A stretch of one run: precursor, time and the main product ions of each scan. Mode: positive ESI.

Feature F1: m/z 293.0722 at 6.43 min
[149.024 1000; 249.125 453; 203.102 396; 182.141 387; 109.067 368; 132.899 311]

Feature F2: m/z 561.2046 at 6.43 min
[293.172 1000; 303.182 775; 429.192 690; 217.121 676; 294.179 634; 293.200 606; 313.153 606; 184.889 577; 170.088 563; 544.988 535; 272.781 521; 287.140 521; 220.940 493; 473.313 493; 482.367 493; 371.161 479; 481.379 465; 332.043 451]

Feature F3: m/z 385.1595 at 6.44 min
[210.266 1000; 267.004 1000; 122.031 923; 204.864 789; 232.068 769; 168.049 750; 194.113 731; 324.231 731; 217.106 673; 378.982 423; 212.822 96]

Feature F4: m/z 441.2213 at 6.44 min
[187.150 1000; 229.192 748; 117.067 610; 175.143 600; 133.097 568; 217.197 568; 108.094 547; 195.168 537; 107.084 526; 133.117 526; 137.128 526; 173.134 516; 123.117 505; 111.080 484; 271.134 484; 119.083 474; 184.886 474; 247.200 463]

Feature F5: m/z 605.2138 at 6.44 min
[537.388 1000; 171.066 520; 538.394 480; 350.264 425; 500.749 346; 301.141 299; 322.960 284; 226.945 275; 265.131 275; 251.060 260; 603.318 260; 253.102 244; 439.916 244; 232.954 228; 369.208 228; 327.226 220; 330.884 205; 563.359 205]

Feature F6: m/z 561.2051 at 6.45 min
[559.360 1000; 273.173 982; 559.313 895; 111.040 860; 281.305 842; 484.025 842; 215.008 737; 143.070 719; 294.174 702; 475.351 702; 334.070 667; 544.450 649; 184.840 614; 210.079 614; 370.981 579; 409.238 579; 492.416 579; 430.657 544]

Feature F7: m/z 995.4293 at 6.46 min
[537.390 1000; 538.396 599; 539.400 221; 542.557 62; 439.166 60; 540.403 56; 567.794 49; 149.952 48; 243.934 46; 365.246 45; 374.127 45; 482.147 45; 268.065 43; 447.193 40; 475.312 40; 538.069 40; 719.157 40]

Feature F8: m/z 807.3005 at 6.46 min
[537.392 1000; 538.399 431; 371.161 212; 455.158 212; 719.317 186; 537.294 182; 175.955 175; 439.161 164; 464.835 160; 285.954 156; 535.897 156; 542.881 152; 803.536 149; 303.705 138; 698.718 134; 297.227 126; 518.727 123; 301.144 119]

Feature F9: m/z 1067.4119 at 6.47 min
[553.370 1000; 554.369 489; 537.389 374; 552.408 319; 551.415 297; 368.998 264; 507.120 247; 539.373 247; 536.561 242; 618.825 231; 737.008 214; 414.854 209; 719.338 209; 939.206 198; 343.894 192; 175.950 187; 776.024 187; 555.071 181]

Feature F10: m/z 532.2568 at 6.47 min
[143.017 1000; 256.151 650; 115.026 639; 333.925 578; 121.065 518; 429.110 518; 301.141 482; 133.037 446; 216.980 446; 271.183 410; 387.076 385; 105.000 361; 216.142 361; 389.268 361; 288.893 349; 234.988 325; 529.420 325; 399.187 301]

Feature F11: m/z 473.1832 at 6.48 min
[149.006 1000; 242.080 961; 368.013 904; 465.088 865; 261.022 846; 284.882 846; 260.861 827; 399.274 827; 301.314 807; 437.145 807; 116.055 788; 353.026 788; 316.756 769; 412.146 769; 275.028 750; 374.463 750; 271.095 730; 402.251 711]

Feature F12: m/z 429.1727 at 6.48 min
[400.811 1000; 371.154 957; 397.181 913; 95.082 891; 371.246 870; 420.169 870; 97.097 761; 273.950 761; 311.305 674; 420.055 652; 215.122 609; 211.052 565; 133.847 522]

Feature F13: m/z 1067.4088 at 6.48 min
[553.366 1000; 555.360 575; 537.390 553; 554.370 274; 129.986 262; 293.117 262; 226.936 246; 790.955 246; 851.894 240; 343.120 218; 556.136 218; 134.998 212; 538.403 212; 557.169 212; 499.668 207; 615.854 207; 309.897 201; 556.361 201]

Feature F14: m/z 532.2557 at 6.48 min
[529.379 1000; 254.218 789; 234.991 774; 143.016 732; 530.364 648; 144.036 634; 311.124 620; 218.104 591; 403.189 549; 115.020 521; 176.066 521; 253.004 493; 309.340 493; 216.983 479; 417.961 479; 511.216 479; 272.164 465; 475.321 437]

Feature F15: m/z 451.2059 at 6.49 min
[242.085 1000; 341.016 618; 320.998 581; 236.262 404; 243.082 397; 199.142 360; 449.279 360; 348.007 338; 115.929 331; 369.007 323; 223.999 302; 325.024 294; 342.021 279; 323.004 272; 403.189 265; 304.011 250; 371.153 250; 161.975 243]

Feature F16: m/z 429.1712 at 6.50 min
[138.988 1000; 312.308 1000; 296.147 892; 227.062 754; 205.107 738; 371.164 677; 311.275 662; 307.320 585; 370.660 569; 396.979 569; 415.730 538; 289.902 523; 416.493 523; 155.151 492; 161.983 477; 179.106 446; 291.874 446; 311.303 431]

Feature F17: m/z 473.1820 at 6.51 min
[179.063 1000; 305.338 830; 365.786 811; 410.080 755; 335.866 736; 387.151 736; 153.044 679; 367.994 679; 268.085 660; 379.796 660; 365.143 604; 401.333 604; 233.149 585; 207.067 566; 167.908 396; 447.514 358; 404.225 321]

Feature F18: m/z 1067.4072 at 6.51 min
[553.369 1000; 554.362 884; 538.385 529; 537.393 522; 555.381 493; 599.740 427; 248.083 384; 551.423 333; 553.181 326; 548.344 304; 128.960 290; 208.021 290; 300.882 290; 577.553 290; 857.200 290; 553.015 283; 583.072 275; 332.954 268]

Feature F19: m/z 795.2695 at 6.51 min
[537.400 1000; 371.165 574; 524.272 564; 536.967 495; 717.568 436; 737.376 436; 793.442 436; 539.369 426; 277.184 416; 556.028 386; 619.811 386; 538.403 376; 741.922 356; 217.089 346; 546.733 337; 563.109 327; 385.184 307; 561.108 297]

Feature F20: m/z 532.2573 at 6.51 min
[143.020 1000; 115.020 651; 128.964 484; 301.144 413; 380.219 413; 497.326 405; 158.108 397; 134.098 389; 144.959 389; 403.179 365; 156.152 341; 203.116 333; 379.203 333; 527.613 325; 295.172 302; 170.055 270; 234.137 262; 318.785 254]

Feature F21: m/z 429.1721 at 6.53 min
[311.296 1000; 347.239 652; 269.106 623; 404.797 594; 229.145 580; 403.945 565; 316.207 551; 164.876 464; 312.301 449; 394.315 435; 220.019 420; 424.911 391; 311.089 377; 426.446 290; 401.473 261; 368.003 72]

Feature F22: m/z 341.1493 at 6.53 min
[183.150 1000; 313.844 950; 282.281 900; 216.983 850; 176.087 800; 228.098 675; 339.186 525; 234.988 400]

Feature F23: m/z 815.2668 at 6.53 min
[537.393 1000; 538.398 621; 539.399 240; 301.144 121; 312.829 119; 135.007 116; 362.675 116; 751.511 116; 400.839 114; 216.924 110; 377.113 107; 129.988 103; 333.332 103; 133.985 98; 301.120 98; 324.009 98; 229.164 96; 543.141 96]

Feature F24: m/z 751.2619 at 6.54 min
[711.370 1000; 537.378 764; 709.407 491; 268.258 481; 388.181 443; 537.423 434; 712.361 425; 133.982 415; 345.302 415; 411.129 415; 307.180 406; 538.411 387; 182.061 378; 409.166 378; 413.158 378; 474.059 378; 584.760 378; 696.378 378]

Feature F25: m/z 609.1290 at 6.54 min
[539.410 1000; 191.992 984; 541.246 905; 331.170 778; 607.363 762; 540.417 714; 449.250 683; 538.388 650; 217.083 619; 606.373 619; 433.089 603; 540.385 603; 159.940 587; 222.931 571; 211.886 556; 517.029 556; 355.052 540; 295.873 524]

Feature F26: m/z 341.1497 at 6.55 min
[168.086 1000; 229.933 959; 124.120 918; 168.793 694; 234.994 694; 329.673 572; 339.252 572; 250.925 510; 266.241 428]

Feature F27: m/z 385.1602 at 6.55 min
[221.160 1000; 309.211 1000; 163.148 979; 255.088 936; 164.922 830; 125.164 787; 149.020 787; 195.171 766; 159.118 702; 203.131 681; 331.156 681; 175.969 638; 215.172 617; 366.407 617; 223.100 596; 326.687 553; 383.350 553; 325.203 510]

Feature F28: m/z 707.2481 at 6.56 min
[537.391 1000; 628.314 932; 481.367 881; 447.905 864; 486.999 864; 664.885 847; 198.051 830; 548.028 830; 195.124 814; 514.236 796; 533.334 695; 594.416 695; 387.257 678; 640.183 678; 703.879 678; 701.721 644; 705.491 644; 299.224 627]

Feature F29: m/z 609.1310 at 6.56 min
[606.412 1000; 322.092 857; 404.049 746; 164.927 683; 503.979 683; 287.042 571; 301.082 571; 335.112 540; 503.287 540; 538.130 540; 558.806 492; 481.590 476; 419.778 460; 483.373 460; 546.733 460; 538.377 429; 416.221 413; 607.408 381]

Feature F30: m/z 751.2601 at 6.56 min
[375.947 1000; 710.364 846; 247.206 800; 275.058 785; 475.291 738; 241.148 723; 377.025 723; 297.232 692; 296.877 677; 241.188 646; 580.341 646; 735.966 646; 263.168 600; 397.190 585; 574.334 585; 693.374 585; 339.150 569; 468.322 569]

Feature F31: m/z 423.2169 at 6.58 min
[177.164 1000; 107.087 907; 109.102 907; 119.085 848; 161.131 814; 203.180 801; 147.117 781; 189.163 781; 145.101 682; 105.070 675; 215.180 669; 135.117 643; 172.119 623; 121.100 609; 199.149 589; 173.135 569; 133.099 556; 163.149 550]

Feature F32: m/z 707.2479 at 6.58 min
[479.302 1000; 245.158 984; 538.414 923; 637.376 785; 240.166 754; 478.311 723; 141.923 708; 185.135 708; 133.099 677; 695.220 677; 201.161 661; 478.350 661; 497.308 661; 556.310 646; 649.284 646; 469.356 631; 671.764 631; 190.017 616]

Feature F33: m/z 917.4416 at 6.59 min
[423.362 1000; 441.372 818; 424.365 308; 442.373 299; 247.207 289; 163.147 283; 217.195 278; 215.180 269; 221.189 240; 189.164 225; 203.180 223; 233.191 220; 229.195 209; 207.174 175; 177.164 175; 135.117 166; 201.164 162; 149.132 153]

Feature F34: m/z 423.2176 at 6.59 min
[215.180 1000; 159.119 994; 189.163 965; 109.101 912; 177.167 871; 149.133 829; 145.103 824; 161.134 800; 135.113 770; 163.146 753; 201.168 753; 119.086 694; 133.101 694; 105.070 671; 107.088 659; 121.101 541; 245.192 541; 123.114 488]

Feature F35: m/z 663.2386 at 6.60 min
[240.966 1000; 147.122 961; 221.948 941; 561.349 823; 391.459 804; 443.280 804; 481.359 804; 376.244 784; 598.299 784; 660.950 745; 159.126 725; 593.339 725; 618.638 725; 323.149 686; 619.005 686; 437.341 667; 517.369 627; 439.196 608]

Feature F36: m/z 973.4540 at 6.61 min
[143.017 1000; 329.214 609; 161.026 210; 330.218 210; 115.022 198; 515.411 190; 145.014 145; 144.016 92; 516.416 92; 301.222 85; 215.185 73; 424.386 59; 462.277 53; 276.208 51; 406.141 51; 206.169 50; 164.148 48; 328.907 47]

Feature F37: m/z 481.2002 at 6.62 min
[229.205 1000; 177.164 659; 161.134 606; 135.118 596; 95.084 553; 203.178 542; 163.152 532; 201.176 532; 107.085 521; 149.134 521; 292.347 521; 171.121 500; 215.185 500; 223.189 500; 145.100 489; 127.839 479; 207.136 479; 230.199 479]

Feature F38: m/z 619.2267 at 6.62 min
[240.960 1000; 577.327 650; 242.960 590; 579.332 560; 537.396 445; 409.160 380; 516.346 320; 187.150 310; 177.122 270; 252.966 265; 411.136 260; 514.886 250; 161.123 240; 290.072 235; 133.983 230; 425.301 230; 548.349 230; 174.914 225]

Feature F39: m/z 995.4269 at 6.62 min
[537.394 1000; 538.395 276; 539.390 119; 540.400 51]

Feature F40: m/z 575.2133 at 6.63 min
[205.138 1000; 426.098 1000; 421.729 981; 393.203 907; 379.219 870; 146.059 833; 242.957 833; 426.389 833; 371.153 796; 379.300 796; 399.442 796; 240.960 778; 281.796 778; 341.794 740; 371.457 740; 184.889 722; 364.216 722; 482.149 722]

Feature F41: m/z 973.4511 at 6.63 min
[143.018 1000; 161.027 488; 329.212 273; 490.078 234; 177.183 223; 145.015 195; 430.910 191; 720.359 191; 292.909 188; 295.097 188; 144.028 184; 442.363 184; 347.224 180; 330.217 172; 540.399 172; 759.048 168; 144.012 160; 567.785 160]

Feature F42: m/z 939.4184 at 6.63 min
[481.368 1000; 425.218 786; 426.219 721; 538.398 643; 483.382 636; 537.388 607; 482.366 550; 365.189 507; 393.940 407; 540.399 371; 421.232 350; 549.202 322; 857.987 322; 370.725 300; 341.915 293; 484.380 293; 220.927 286; 423.239 286]

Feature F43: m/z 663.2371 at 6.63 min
[103.074 1000; 597.336 932; 463.082 678; 493.282 661; 429.292 627; 367.170 611; 234.997 594; 634.916 594; 308.148 577; 365.144 543; 661.462 543; 370.721 526; 364.110 509; 538.384 509; 578.343 492; 330.794 475; 288.914 458; 374.178 424]

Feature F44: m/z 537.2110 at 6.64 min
[242.083 1000; 534.387 765; 243.086 714; 323.001 513; 369.208 487; 290.777 462; 199.926 446; 451.696 420; 481.271 412; 168.956 403; 368.001 403; 197.094 395; 180.871 387; 127.039 378; 106.994 370; 216.977 370; 292.875 370; 413.189 370]

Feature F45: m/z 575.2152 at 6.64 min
[240.959 1000; 489.523 650; 216.910 578; 371.165 578; 259.862 554; 520.129 554; 485.064 542; 499.881 542; 404.209 530; 500.255 494; 573.461 494; 224.944 482; 573.380 482; 242.960 458; 362.850 458; 573.271 458; 426.097 446; 547.580 446]

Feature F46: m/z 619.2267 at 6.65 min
[578.333 1000; 409.130 940; 579.324 757; 95.086 744; 419.211 671; 260.957 647; 342.162 647; 537.385 622; 263.168 610; 134.991 586; 348.144 586; 374.336 561; 168.940 549; 331.098 549; 216.987 537; 604.492 512; 170.937 500; 405.162 500]

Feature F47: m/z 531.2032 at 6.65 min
[143.017 1000; 260.983 647; 175.151 600; 516.839 588; 135.021 577; 201.158 541; 441.120 506; 447.337 506; 140.147 483; 292.225 470; 339.007 470; 234.999 459; 222.910 447; 322.006 447; 326.831 447; 404.021 447; 440.790 447; 252.855 436]

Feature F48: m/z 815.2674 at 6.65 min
[537.391 1000; 538.400 292; 539.396 190; 451.907 73; 537.543 65; 360.775 63; 230.258 59; 301.149 59; 441.308 59; 305.244 56; 128.951 54; 325.016 54; 246.874 52; 462.825 52; 133.982 50; 243.947 48; 389.045 47; 440.832 47]

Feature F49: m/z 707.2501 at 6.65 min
[537.381 1000; 353.090 761; 253.111 671; 677.937 656; 189.159 642; 705.495 642; 158.959 627; 226.951 612; 506.614 612; 185.043 582; 450.516 537; 703.498 537; 481.362 522; 705.263 522; 106.121 507; 641.769 507; 531.254 492; 665.875 477]

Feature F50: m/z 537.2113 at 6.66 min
[534.387 1000; 341.005 583; 99.108 562; 369.206 552; 370.213 552; 321.003 542; 321.999 531; 403.188 521; 468.412 500; 270.172 490; 304.289 490; 216.986 479; 416.347 479; 492.792 479; 301.220 469; 406.770 469; 113.154 458; 201.161 458]

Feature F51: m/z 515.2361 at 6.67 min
[143.017 1000; 161.030 228; 133.031 153; 115.021 139; 105.000 134; 144.016 113; 116.032 110; 142.987 91; 119.027 89; 201.167 79; 140.115 76; 174.073 74; 117.018 70; 123.011 70; 145.010 63; 158.962 58; 189.971 58; 142.925 55]

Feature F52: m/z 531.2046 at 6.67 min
[143.014 1000; 349.186 453; 367.025 341; 492.995 313; 242.783 307; 116.023 296; 335.188 285; 339.020 279; 385.172 279; 476.915 268; 389.928 257; 172.109 251; 486.766 251; 264.273 235; 449.183 235; 168.964 218; 391.691 218; 115.020 201]

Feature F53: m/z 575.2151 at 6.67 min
[353.340 1000; 538.296 769; 309.078 754; 393.201 708; 409.147 708; 167.060 631; 222.958 631; 519.068 631; 573.385 631; 242.953 600; 244.130 600; 269.077 600; 240.962 585; 186.938 569; 295.343 569; 572.028 569; 572.837 569; 268.740 554]

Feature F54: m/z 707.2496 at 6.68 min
[197.765 1000; 661.456 891; 227.080 877; 371.173 699; 378.808 699; 226.946 644; 298.907 644; 529.490 616; 303.193 603; 277.191 575; 538.399 561; 588.298 561; 537.373 548; 626.778 548; 241.142 520; 423.235 520; 177.111 507; 345.276 493]

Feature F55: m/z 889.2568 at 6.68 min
[537.397 1000; 538.389 337; 371.158 231; 306.940 128; 537.318 128; 419.329 125; 248.202 123; 147.960 120; 539.390 120; 389.174 117; 375.307 114; 377.268 114; 226.952 109; 375.162 106; 445.915 106; 576.000 106; 291.959 103; 306.135 97]

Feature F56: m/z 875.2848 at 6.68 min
[537.393 1000; 361.178 683; 362.181 360; 226.951 216; 538.402 210; 528.830 150; 539.384 150; 625.942 150; 722.497 150; 357.137 141; 189.118 135; 278.279 135; 363.228 135; 365.140 135; 252.896 124; 531.300 121; 252.242 118; 358.145 118]

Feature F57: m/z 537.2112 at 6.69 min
[369.212 1000; 216.992 658; 480.359 465; 220.096 447; 500.785 447; 532.962 447; 417.233 430; 311.384 421; 456.174 421; 129.988 412; 331.902 395; 251.177 386; 306.919 377; 387.178 377; 428.867 377; 385.031 368; 234.998 360; 362.418 360]

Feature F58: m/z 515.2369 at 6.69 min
[143.016 1000; 115.021 546; 144.019 225; 161.025 140; 131.116 100; 133.035 100; 106.006 96; 114.987 96; 163.023 83; 259.125 80; 95.088 76; 105.001 73; 117.015 73; 190.080 71; 111.959 62; 134.031 58; 288.170 58; 273.196 56]

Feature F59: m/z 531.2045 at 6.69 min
[200.087 1000; 132.176 921; 149.059 841; 276.949 778; 105.001 762; 385.178 746; 465.775 730; 199.007 698; 261.134 698; 189.129 683; 216.989 683; 285.900 683; 480.546 619; 528.304 587; 311.300 556; 424.411 556; 458.063 556; 221.190 540]

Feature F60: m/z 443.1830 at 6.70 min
[159.116 1000; 203.167 937; 173.130 889; 105.076 841; 268.216 810; 261.120 762; 95.084 746; 135.114 746; 189.105 746; 111.082 730; 149.135 730; 201.161 730; 236.213 698; 274.210 683; 333.805 683; 119.083 651; 123.122 651; 365.311 651]

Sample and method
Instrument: maXis
Study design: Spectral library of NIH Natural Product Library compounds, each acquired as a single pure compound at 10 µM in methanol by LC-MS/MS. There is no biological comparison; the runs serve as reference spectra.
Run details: method: Bruker maXis qTOF, positive ESI, C18 reversed phase LC-MS/MS; material: natural product library compound MLS002152902; run type: standard
Dataset: NIH Natural Products Library
MassIVE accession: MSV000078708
